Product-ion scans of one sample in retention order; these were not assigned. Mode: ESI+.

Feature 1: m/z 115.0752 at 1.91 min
LARGE (over 25%): 115.0739
SMALL (up to 25%): 97.0662	75.9132

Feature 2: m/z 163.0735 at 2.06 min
LARGE (over 25%): 163.0727
SMALL (up to 25%): 106.0345	105.0322	105.0189

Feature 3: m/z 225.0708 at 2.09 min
LARGE (over 25%): 225.0709	189.0444
SMALL (up to 25%): 223.0972	220.9810	209.1632	209.1357	207.1445	207.1201	207.0970	178.0043	167.1072	156.0626	147.0817	123.0464

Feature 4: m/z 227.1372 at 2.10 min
LARGE (over 25%): 227.1375
SMALL (up to 25%): 211.0948	209.1859	209.1508	209.1131	209.0821	192.1177	191.1429	189.1185	169.0007	151.0390	149.0624	131.1072	125.0919

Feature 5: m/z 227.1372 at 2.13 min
LARGE (over 25%): 227.1376
SMALL (up to 25%): 211.0952	210.1544	209.1440	204.1307	199.1341	193.0607	191.1306	181.1262	169.0647	154.0950	149.0649	136.1109	126.0551

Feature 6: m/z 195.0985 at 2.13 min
LARGE (over 25%): 195.0968
SMALL (up to 25%): 167.0324	153.0508

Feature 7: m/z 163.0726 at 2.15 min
LARGE (over 25%): 163.0756
SMALL (up to 25%): 144.0777	123.0390	105.0400	105.0226	104.9985	104.9778	93.0716

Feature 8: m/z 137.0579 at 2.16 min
LARGE (over 25%): 137.0554
SMALL (up to 25%): 109.0286

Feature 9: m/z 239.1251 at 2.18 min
LARGE (over 25%): 239.1219	164.0759	163.0698	105.0320
SMALL (up to 25%): 231.0422	221.0720	217.1219	174.0741	163.0070	149.0638	125.0450	117.0860	109.0649	85.0993

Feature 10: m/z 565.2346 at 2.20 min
LARGE (over 25%): 365.1391	251.1228
SMALL (up to 25%): 563.1039	383.1534	373.1355	366.1364	337.1025	326.2008	295.1941	282.1178	253.1247	252.1254	248.1386	235.0971

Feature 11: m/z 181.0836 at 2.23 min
LARGE (over 25%): 181.0832
SMALL (up to 25%): 164.1161	164.0664	163.1140	163.0847	157.9764	141.9424	135.0780	130.9684	125.0537	125.0277	119.0914	97.9682	95.0504

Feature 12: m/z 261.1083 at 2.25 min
LARGE (over 25%): 261.1082
SMALL (up to 25%): 246.1367	244.1924	239.0331	216.1599	205.0840	197.1244	180.0687	165.1268	163.0244	146.0420	143.1060	129.0941	90.0576

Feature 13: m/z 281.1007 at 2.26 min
LARGE (over 25%): 281.1029	268.0809	268.0490	263.0890	260.0094	259.0713	251.0741	196.0690	185.0743	183.0552	160.9860	151.0664	140.9858	97.0680

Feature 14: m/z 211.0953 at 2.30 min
LARGE (over 25%): 211.0914	149.0590	105.0367
SMALL (up to 25%): 167.0862	151.0608	150.0512	149.0186	143.0688	135.0782	109.0695	108.0874	106.0412	105.0137	97.0578

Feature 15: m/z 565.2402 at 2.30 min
LARGE (over 25%): 251.1248
SMALL (up to 25%): 563.2267	436.1261	435.1320	365.1382	340.2260	338.1020	337.1025	337.0685	304.0865	303.0813	252.1295	177.0995	151.0426

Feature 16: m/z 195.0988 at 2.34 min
LARGE (over 25%): 195.0966
SMALL (up to 25%): 193.0831	179.1336	176.1512	176.1212	163.0702	158.1095	151.0418	148.0654	133.0875

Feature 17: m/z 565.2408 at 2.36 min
LARGE (over 25%): 435.1207	337.1030	303.0876	251.1254
SMALL (up to 25%): 436.1335	435.0799	365.1127	337.0627	304.0791	281.1474	253.0529	252.1306	249.1178	207.0627

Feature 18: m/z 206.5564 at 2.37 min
LARGE (over 25%): 205.0019	189.1270	188.0931	187.0927	167.0622	165.1237	165.0929	165.0635	141.0786	135.1118	123.0867	93.0708

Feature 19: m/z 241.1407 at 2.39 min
LARGE (over 25%): 241.1423
SMALL (up to 25%): 225.1486	223.1369	223.0861	207.1111	195.1465	183.1672	167.1085	167.0574	164.0802	152.1053	127.0702	126.0544	81.0725

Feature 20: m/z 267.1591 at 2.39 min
LARGE (over 25%): 225.1465	225.0340	223.0857	210.0716	202.1134	196.0964	177.1325	176.0307	167.0742	167.0602	162.1197	127.0335	125.1004	105.0589

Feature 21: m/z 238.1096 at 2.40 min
LARGE (over 25%): 225.0795	210.1022	179.1003	175.0683	167.0612	164.0728	163.0711	132.1086	105.0358
SMALL (up to 25%): 223.0513	221.0051	166.0684	165.0900	161.0519

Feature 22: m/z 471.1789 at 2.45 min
LARGE (over 25%): 471.1801	261.1060
SMALL (up to 25%): 285.1444	283.1549	283.1214	281.1388	281.1025	261.0593	259.0671	243.0984	234.0875	233.0794	225.1163	209.0785

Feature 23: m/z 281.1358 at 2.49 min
LARGE (over 25%): 281.1350
SMALL (up to 25%): 279.1406	265.1386	263.0774	262.1283	251.1323	237.1136	235.1332	199.1749	193.1505	191.1058	126.0666	119.0765	95.0918

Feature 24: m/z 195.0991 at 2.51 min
LARGE (over 25%): 195.0970
SMALL (up to 25%): 176.0731	167.1042	167.0869	160.0563	153.0889	148.0739	148.0565	122.0849	120.0676	100.0454

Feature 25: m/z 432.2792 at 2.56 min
LARGE (over 25%): 432.2745	415.2538
SMALL (up to 25%): 416.2566	233.0725	221.1449	177.1141	133.0856	89.0562

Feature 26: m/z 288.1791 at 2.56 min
LARGE (over 25%): 288.1756	174.0755	128.0683
SMALL (up to 25%): 251.1258	246.9766	242.1709	226.0572	225.0634	175.0847	144.1057	129.0728	121.0676	99.0362	97.0438

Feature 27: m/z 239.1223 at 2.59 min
LARGE (over 25%): 239.1204	163.0734
SMALL (up to 25%): 223.1260	221.0823	201.0651	195.0459	187.0709	166.0471	164.0703	163.0313	151.0425	117.0950	105.0395	85.0323

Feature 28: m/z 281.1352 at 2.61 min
LARGE (over 25%): 281.1371
SMALL (up to 25%): 265.1482	265.1271	243.1223	237.0818	203.1222	195.0899	181.1609	175.0826	121.0818	120.0820	111.0823	105.0160	99.0434

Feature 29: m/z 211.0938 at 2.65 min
LARGE (over 25%): 211.0925	149.0576	105.0332
SMALL (up to 25%): 193.1157	165.0958	150.0672	150.0498	149.0185	147.1239	135.1170	119.0927	119.0735	107.0834	99.0430

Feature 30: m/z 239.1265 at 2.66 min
LARGE (over 25%): 223.1334	204.1293	195.1006	181.0843	164.0782	163.0673	163.0449	162.0725	105.0306	99.0470	93.0746	85.1028
SMALL (up to 25%): 223.1040	221.0948

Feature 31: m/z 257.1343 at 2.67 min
LARGE (over 25%): 257.1342
SMALL (up to 25%): 255.1047	251.0894	223.0950	211.1502	182.0511	167.1626	165.0931	165.0448	163.0762	153.0883	135.0426	121.1060	97.9842

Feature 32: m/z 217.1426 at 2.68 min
LARGE (over 25%): 201.1468	183.1045	125.1041	121.1036	107.0828	106.0366	105.0336	95.0857
SMALL (up to 25%): 203.1276	199.0980	181.1233	181.0527	143.0994	95.0643

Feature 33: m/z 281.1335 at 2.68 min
LARGE (over 25%): 281.1354
SMALL (up to 25%): 279.1206	275.0786	265.1315	263.1293	237.1210	233.1481	223.1387	193.1231	193.0529	191.0736	125.0971	120.9662	113.1275

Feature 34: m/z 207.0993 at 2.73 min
LARGE (over 25%): 207.0963	105.0683
SMALL (up to 25%): 189.0981	167.1096	163.0789	161.0880	150.0962	147.1026	133.1023	119.0289	107.0650	105.0224	99.0443	93.0363

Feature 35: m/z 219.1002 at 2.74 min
LARGE (over 25%): 219.0987	189.0856
SMALL (up to 25%): 215.0059	185.1166	175.0847	174.1377	174.0951	170.0716	158.0683	156.0794	107.0767	106.0333	105.0394	105.0159

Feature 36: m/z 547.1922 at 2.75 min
LARGE (over 25%): 337.1014
SMALL (up to 25%): 545.2083	339.1151	338.0988	233.0759

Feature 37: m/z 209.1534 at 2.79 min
LARGE (over 25%): 209.1502	191.1281	151.1109	149.1020	149.0595	123.0663	105.0355
SMALL (up to 25%): 173.1401	173.1207	153.0888	127.0806	125.0848	121.0622	99.0635

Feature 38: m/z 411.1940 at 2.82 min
LARGE (over 25%): 411.1982
SMALL (up to 25%): 409.2166	396.1652	394.1739	279.0927	252.1155	251.1333	223.1420	195.0959	192.0766	191.0705	169.0681	167.0664	133.0894

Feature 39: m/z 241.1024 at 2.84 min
LARGE (over 25%): 241.1008
SMALL (up to 25%): 224.1225	222.1187	205.1300	205.1064	182.1056	181.0780	179.0954	163.0782	153.0110	143.1030	143.0794	139.1095	125.0958

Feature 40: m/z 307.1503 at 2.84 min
LARGE (over 25%): 307.1497
SMALL (up to 25%): 305.1393	290.2050	286.1004	260.0594	249.1105	249.0623	246.1159	197.0405	185.1357	128.0688	127.0578	118.0896	105.0345

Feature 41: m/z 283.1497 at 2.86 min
LARGE (over 25%): 283.1497	181.0474	123.0434
SMALL (up to 25%): 281.2059	265.2473	249.1463	219.0731	213.1814	193.1237	192.1413	182.0450	167.0633	125.0964	124.0355

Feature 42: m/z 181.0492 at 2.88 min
LARGE (over 25%): 181.0462
SMALL (up to 25%): 177.9794	163.1415	163.0698	159.9595	159.0591	157.9646	139.0771	137.1016	108.0264	98.0690	97.9734

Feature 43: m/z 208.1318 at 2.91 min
LARGE (over 25%): 208.1306	138.0930	121.0618
SMALL (up to 25%): 191.1383	190.1254	188.0696	173.1276	151.1116	149.1240	149.0871	122.0676	109.0646	109.0343	99.0476

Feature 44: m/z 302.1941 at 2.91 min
LARGE (over 25%): 283.1812	262.0660	256.1862	189.0972	188.0896	139.0672
SMALL (up to 25%): 285.1663	283.1472	237.1842	225.0539	163.1140	152.1050	125.0932	102.0668

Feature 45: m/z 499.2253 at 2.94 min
LARGE (over 25%): 338.1064	337.1009	181.0485
SMALL (up to 25%): 497.2833	497.1973	496.2733	343.1043	337.0357	268.1668	267.1543	261.0949	251.1267	185.1127	182.0517

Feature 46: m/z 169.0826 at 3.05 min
LARGE (over 25%): 169.0858	151.1206
SMALL (up to 25%): 141.0461	126.0311	123.0821	111.0803	109.1013

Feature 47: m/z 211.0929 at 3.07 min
LARGE (over 25%): 211.0930
SMALL (up to 25%): 195.1571	193.1259	192.0765	178.0560	167.0712	167.0041	164.0893	159.1167	149.0601	133.1001	122.0566	105.0346	105.0139

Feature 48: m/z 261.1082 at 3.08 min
LARGE (over 25%): 261.1096
SMALL (up to 25%): 259.2124	259.1942	245.1063	245.0642	243.1173	227.1330	227.1063	225.1492	208.1453	207.1340	189.1108	181.1322	143.1136

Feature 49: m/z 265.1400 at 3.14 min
LARGE (over 25%): 265.1396
SMALL (up to 25%): 263.1269	249.1540	249.1130	235.1020	229.1285	217.0893	217.0663	209.1190	209.0726	205.0876	191.1112	187.0851	173.0630

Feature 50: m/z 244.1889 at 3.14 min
LARGE (over 25%): 244.1871	198.1827
SMALL (up to 25%): 200.0978	199.1898	199.1445	183.1311	183.0961	181.1634	165.1196	139.1058	130.0741	121.1050	97.0958	93.0674

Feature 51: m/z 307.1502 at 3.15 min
LARGE (over 25%): 307.1496
SMALL (up to 25%): 305.1436	289.1548	289.1298	271.1066	248.1713	219.0253	209.1016	203.1015	163.1101	132.0734	126.0942	114.0932	98.0707

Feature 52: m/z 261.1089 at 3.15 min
LARGE (over 25%): 261.1096
SMALL (up to 25%): 249.0927	229.0809	225.1410	218.9993	218.1426	216.0697	207.1444	207.1199	202.1505	185.1118	183.1322	107.0342	86.0981

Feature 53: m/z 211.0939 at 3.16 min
LARGE (over 25%): 211.0929	149.0591	105.0309
SMALL (up to 25%): 195.1103	193.1314	190.0579	179.0728	169.0731	150.0622	149.0215	121.0723	111.0480	106.0081	96.0456

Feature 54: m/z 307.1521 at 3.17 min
LARGE (over 25%): 307.1541
SMALL (up to 25%): 305.1165	291.1372	289.1485	287.1432	205.0708	187.1489	185.1160	181.0406	180.1124	177.0909	163.0502	162.0232	99.0796

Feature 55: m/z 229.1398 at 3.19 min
LARGE (over 25%): 229.1398
SMALL (up to 25%): 211.1270	211.0998	210.1563	185.0717	175.0993	170.1222	170.0961	150.0647	149.0643	141.1103	111.0895	109.1021	105.0381

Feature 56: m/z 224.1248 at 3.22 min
LARGE (over 25%): 224.1228
SMALL (up to 25%): 207.1461	207.1246	206.1477	205.1015	189.1270	183.1168	163.0687	153.0780	149.0920	127.0762	121.0639	109.1023	99.0477

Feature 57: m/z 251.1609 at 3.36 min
LARGE (over 25%): 251.1611
SMALL (up to 25%): 234.1474	233.1630	233.1091	232.1009	225.2081	193.1237	191.1084	188.1018	177.1651	163.0972	138.9987	122.1091	105.0349

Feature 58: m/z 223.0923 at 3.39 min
LARGE (over 25%): 223.0904
SMALL (up to 25%): 205.1304	195.1062	187.1052	182.1274	182.0782	178.0869	164.0816	163.1096	139.0971	121.0621	113.0658	98.0785	93.0711

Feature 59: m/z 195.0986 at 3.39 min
LARGE (over 25%): 195.0949
SMALL (up to 25%): 191.0541	190.9871	190.9311	168.0818	163.0431	155.0372	150.0122	133.1109	121.0320	115.0264	113.0916	107.0755

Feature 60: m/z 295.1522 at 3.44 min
LARGE (over 25%): 295.1502	277.1817	182.0768	167.1402
SMALL (up to 25%): 293.1743	293.1362	279.1286	276.1957	267.0480	229.2061	215.0143	209.0674	105.0715	105.0290

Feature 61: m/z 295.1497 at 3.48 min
LARGE (over 25%): 295.1475
SMALL (up to 25%): 293.1719	277.1826	276.1917	249.1570	241.1599	213.0797	179.1397	178.1644	167.1438	163.1185	125.0654	109.0636	105.0337

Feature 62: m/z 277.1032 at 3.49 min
LARGE (over 25%): 277.1026
SMALL (up to 25%): 275.1760	275.1000	261.1481	260.1885	260.1286	253.0370	243.0956	239.0618	213.1640	201.0847	193.1522	191.1106	159.0958

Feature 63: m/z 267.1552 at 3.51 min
LARGE (over 25%): 249.1387	248.1168	245.1160	231.1546	225.1068	221.1048	220.1336	215.1253	197.0601	196.0972	195.0616	189.1135	180.0898	109.0985

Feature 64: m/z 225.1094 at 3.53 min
LARGE (over 25%): 225.1058
SMALL (up to 25%): 207.1309	201.0654	192.0891	191.1440	189.1348	189.0915	183.0356	179.0663	167.0925	127.0750	123.0792	96.0405	95.0839

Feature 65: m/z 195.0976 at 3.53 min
LARGE (over 25%): 195.0954
SMALL (up to 25%): 177.1320	175.0190	163.0288	161.0932	154.0082	153.0116	151.0419	139.0771	135.0757	95.0768

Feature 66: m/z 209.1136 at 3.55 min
LARGE (over 25%): 209.1138	149.0574
SMALL (up to 25%): 201.0866	191.1440	163.1459	153.0929	151.1050	133.1056	127.0736	121.1045	105.0355	99.0807	99.0435	83.0873

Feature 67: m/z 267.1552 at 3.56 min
LARGE (over 25%): 267.1541
SMALL (up to 25%): 249.1106	248.1151	233.1546	231.1323	209.1014	209.0803	207.1000	189.1632	183.0919	137.0926	135.1121	129.0791	99.0496

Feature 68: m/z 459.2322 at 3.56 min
LARGE (over 25%): 249.1459	233.0738
SMALL (up to 25%): 457.2845	457.1848	442.2889	316.9944	274.0954	261.1000	251.1206	250.1485	234.0814	233.0293	176.0030	113.0941

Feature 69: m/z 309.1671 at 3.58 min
LARGE (over 25%): 309.1680
SMALL (up to 25%): 307.1562	293.2154	293.1897	292.2177	291.1591	290.1362	277.1338	277.0766	231.0388	173.1298	165.0850	121.0631	105.0402

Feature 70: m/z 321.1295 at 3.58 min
LARGE (over 25%): 321.1339	319.1521
SMALL (up to 25%): 319.0742	287.1599	235.1312	197.0914	181.0579	167.0986	163.0796	159.1150	123.0398	100.0499	85.0233	84.0832

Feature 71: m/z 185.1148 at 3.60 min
LARGE (over 25%): 185.1136	167.1116	166.0940	163.1113
SMALL (up to 25%): 181.1135	176.2033	169.8098	168.0913	167.0914	163.0893	123.1213	107.0547	95.0623	77.0102

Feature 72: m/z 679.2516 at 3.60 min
LARGE (over 25%): 366.1374	365.1325	337.1045
SMALL (up to 25%): 365.1948	363.1815	338.1037

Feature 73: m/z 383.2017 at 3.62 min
LARGE (over 25%): 383.2057	381.1811	123.0374
SMALL (up to 25%): 381.2294	340.1263	283.1193	268.1241	257.1138	251.1673	247.0810	225.1204	205.1208	179.0611	153.0904

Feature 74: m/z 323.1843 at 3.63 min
LARGE (over 25%): 323.1836	321.1590
SMALL (up to 25%): 321.2024	321.1196	307.1863	305.1660	287.1744	249.1471	223.1006	215.0185	181.0977	163.0973	159.0751	99.0394

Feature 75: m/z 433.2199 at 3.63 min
LARGE (over 25%): 431.1999	397.1899	349.1861	283.1809	266.1903	245.1328	233.0716	225.0778	224.1364	171.1002	166.0922	162.0961	127.1124	109.0565

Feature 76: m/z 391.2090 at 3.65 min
LARGE (over 25%): 391.2094
SMALL (up to 25%): 389.1842	375.1985	373.1789	357.2063	309.7029	293.1658	285.0567	268.2062	251.1290	233.0722	169.0985	109.0276	101.0595

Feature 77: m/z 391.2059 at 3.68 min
LARGE (over 25%): 391.2085
SMALL (up to 25%): 389.2291	389.1900	389.1491	373.1804	331.1808	296.1003	279.1357	233.0750	211.0989	203.0947	168.1039	149.0108	132.1038

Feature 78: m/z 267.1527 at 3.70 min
LARGE (over 25%): 267.1559
SMALL (up to 25%): 265.1438	258.1247	249.1430	249.1078	233.1527	215.0190	209.1143	198.0719	187.1472	171.1007	167.1057	151.1152	139.1111

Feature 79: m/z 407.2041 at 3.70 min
LARGE (over 25%): 407.2018
SMALL (up to 25%): 405.2023	405.1619	347.2175	339.2043	301.1060	297.1466	265.1119	251.1205	249.1119	233.0783	175.0228	101.0597	99.0459

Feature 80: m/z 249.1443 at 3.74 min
LARGE (over 25%): 249.1454
SMALL (up to 25%): 247.0949	245.0526	233.2356	231.1535	225.0935	222.2789	212.9697	201.0724	191.0328	185.0872	162.0582	122.0431	93.0712

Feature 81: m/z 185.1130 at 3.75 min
LARGE (over 25%): 185.1143	167.1056	163.1130	121.1009	99.0430
SMALL (up to 25%): 181.1218	170.0985	170.0453	163.0275	107.0898	101.0235	95.0810	85.0243	75.0299

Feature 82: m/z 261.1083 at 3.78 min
LARGE (over 25%): 261.1057
SMALL (up to 25%): 259.0876	227.1624	224.1474	221.1084	207.1712	207.1376	201.0360	173.1338	164.0978	163.0798	162.0490	120.0776	101.0585

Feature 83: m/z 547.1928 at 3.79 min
LARGE (over 25%): 337.1015
SMALL (up to 25%): 338.1040	337.0140	335.1845	233.0768

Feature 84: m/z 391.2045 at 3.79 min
LARGE (over 25%): 391.2018	233.0674
SMALL (up to 25%): 389.2397	389.2146	372.2170	335.1633	282.0869	275.1144	235.0927	183.1308	108.0556	103.1285	95.0477	89.0595

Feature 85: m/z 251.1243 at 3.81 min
LARGE (over 25%): 251.1246	166.0869
SMALL (up to 25%): 247.0811	233.1143	216.0739	192.0960	159.1134	131.0913	118.0900	109.0410	107.0907	107.0459	105.0389	105.0274

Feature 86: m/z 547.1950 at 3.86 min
LARGE (over 25%): 337.1035
SMALL (up to 25%): 339.1128	338.1071	336.1843	335.1770	233.0760

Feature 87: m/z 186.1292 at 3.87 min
LARGE (over 25%): 181.1276	163.1177	163.0736	151.1087	126.9905	125.1107	111.0501	105.9371	100.0443
SMALL (up to 25%): 182.7843	127.0846

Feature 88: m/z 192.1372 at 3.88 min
LARGE (over 25%): 192.1356	123.1159	122.1028
SMALL (up to 25%): 176.1532	175.1451	144.0913	133.1022	123.0986	105.0629

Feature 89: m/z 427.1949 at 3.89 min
LARGE (over 25%): 427.1932
SMALL (up to 25%): 425.2408	425.1930	398.2906	391.2140	389.2318	251.1105	233.0795	225.1073	205.1173	204.0717	183.0995	181.1153	151.1072

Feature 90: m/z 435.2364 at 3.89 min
LARGE (over 25%): 435.2387	433.2480
SMALL (up to 25%): 433.2289	433.1932	433.1433	417.2046	375.1243	303.1541	299.0917	278.1728	251.1551	225.1179	201.0156	123.0378

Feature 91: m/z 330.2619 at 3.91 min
LARGE (over 25%): 200.1592	184.1308	149.0602
SMALL (up to 25%): 315.1360	311.1911	310.1886	310.1569	295.1901	202.1283	166.1205	130.0862	113.0464	105.0318	95.0516

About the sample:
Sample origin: Homo sapiens
Acquired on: maXis
Method: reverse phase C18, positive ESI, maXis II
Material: skin swab
Extract: 80% methanol
Clinical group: deceased
Treatment: decomposition of donor body outdoors
Study: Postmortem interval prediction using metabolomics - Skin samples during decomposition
